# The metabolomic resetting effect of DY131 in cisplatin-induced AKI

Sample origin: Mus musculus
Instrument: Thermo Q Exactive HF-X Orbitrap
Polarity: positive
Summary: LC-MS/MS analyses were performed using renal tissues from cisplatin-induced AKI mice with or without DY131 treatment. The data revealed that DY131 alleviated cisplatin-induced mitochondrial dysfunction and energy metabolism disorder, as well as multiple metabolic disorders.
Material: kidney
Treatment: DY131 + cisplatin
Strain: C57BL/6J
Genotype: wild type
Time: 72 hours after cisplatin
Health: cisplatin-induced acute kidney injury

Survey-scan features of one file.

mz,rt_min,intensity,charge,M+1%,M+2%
140.1,1.27,2.4e5,-,-,-
171.1,1.27,1.8e5,-,-,-
388.3,1.29,1.8e5,-,-,-
608.4,1.29,1.2e5,-,-,-
771.6,1.30,2.5e5,-,-,-
224.1,1.30,1.0e5,-,-,-
138.1,1.30,9.2e4,-,-,-
142.1,1.30,8.2e4,-,-,-
191.1,1.30,7.8e4,-,-,-
274.2,1.30,6.6e4,-,-,-
173.1,1.32,4.5e4,-,-,-
129.1,1.33,2.1e5,-,-,-
83.1,1.35,3.7e5,-,-,-
432.3,1.35,2.0e5,-,-,-
385.3,1.36,3.6e5,-,-,-
751.5,1.36,3.2e5,-,-,-
390.3,1.36,2.2e5,-,-,-
175.1,1.36,9.4e4,-,-,-
880.6,1.36,7.2e4,-,-,-
96.0,1.36,6.5e4,-,-,-
80.1,1.36,6.3e4,-,-,-
652.4,1.38,1.4e5,-,-,-
98.1,1.38,5.7e4,-,-,-
127.1,1.42,1.3e5,-,-,-
557.3,1.42,1.0e5,-,-,-
177.1,1.44,3.1e5,-,-,-
74.1,1.45,3.7e5,-,-,-
771.6,1.45,2.1e5,-,-,-
85.1,1.45,1.6e5,-,-,-
150.0,1.45,1.3e5,-,-,-
168.1,1.47,1.8e5,-,-,-
560.3,1.47,7.8e4,-,-,-
188.1,1.47,6.6e4,-,-,-
96.0,1.50,7.5e4,-,-,-
144.1,1.51,3.1e5,-,-,-
476.3,1.51,2.6e5,-,-,-
206.1,1.54,1.8e5,-,-,-
604.4,1.54,1.3e5,-,-,-
386.3,1.54,8.5e4,-,-,-
140.1,1.56,2.5e5,-,-,-
90.1,1.56,1.7e5,-,-,-
89.1,1.56,9.9e4,-,-,-
148.1,1.56,9.1e4,-,-,-
183.1,1.56,8.8e4,-,-,-
838.6,1.59,1.4e5,-,-,-
82.1,1.59,1.2e5,-,-,-
421.3,1.59,8.6e4,-,-,-
116.1,1.60,7.2e4,-,-,-
520.3,1.62,2.8e5,1,31,-
81.0,1.62,1.5e5,-,-,-
379.2,1.62,8.8e4,-,-,-
99.1,1.63,3.4e5,-,-,-
142.1,1.63,8.4e4,-,-,-
696.4,1.63,6.5e4,-,-,-
718.6,1.65,1.2e5,-,-,-
151.1,1.65,7.4e4,-,-,-
140.1,1.68,3.1e5,-,-,-
773.5,1.68,1.4e5,-,-,-
443.3,1.68,6.3e4,-,-,-
296.1,1.69,1.8e5,-,-,-
194.1,1.69,9.9e4,-,-,-
98.1,1.69,6.7e4,-,-,-
564.4,1.72,3.5e5,1,36,-
557.3,1.72,6.9e4,-,-,-
84.1,1.74,2.3e5,-,-,-
648.4,1.74,1.2e5,-,-,-
177.1,1.74,5.0e4,-,-,-
74.1,1.75,2.0e5,-,-,-
150.1,1.75,1.2e5,-,-,-
212.2,1.75,1.2e5,-,-,-
465.3,1.75,1.2e5,-,-,-
564.4,1.77,3.2e5,1,40,-
256.3,1.77,3.1e5,1,28,-
779.6,1.77,2.5e5,-,-,-
90.1,1.78,1.5e5,-,-,-
628.5,1.78,7.5e4,-,-,-
386.3,1.78,7.2e4,-,-,-
813.6,1.80,2.6e5,-,-,-
789.6,1.80,2.6e5,-,-,-
401.3,1.80,1.5e5,-,-,-
339.3,1.80,8.6e4,-,-,-
199.2,1.80,5.9e4,-,-,-
423.3,1.83,1.0e5,-,-,-
371.2,1.84,1.0e5,-,-,-
337.3,1.86,1.1e5,-,-,-
719.6,1.86,5.6e4,-,-,-
692.4,1.87,1.3e5,-,-,-
140.1,1.89,2.3e5,-,-,-
187.1,1.89,5.4e4,-,-,-
608.4,1.90,4.0e5,1,30,-
139.1,1.90,1.5e5,-,-,-
339.3,1.90,7.8e4,-,-,-
246.2,1.92,3.2e5,-,-,-
80.0,1.92,5.3e4,-,-,-
94.1,1.93,1.1e5,-,-,-
445.3,1.93,9.0e4,-,-,-
180.1,1.93,8.1e4,-,-,-
74.1,1.95,1.7e5,-,-,-
84.1,1.97,2.5e5,-,-,-
625.5,1.97,1.7e5,-,-,-
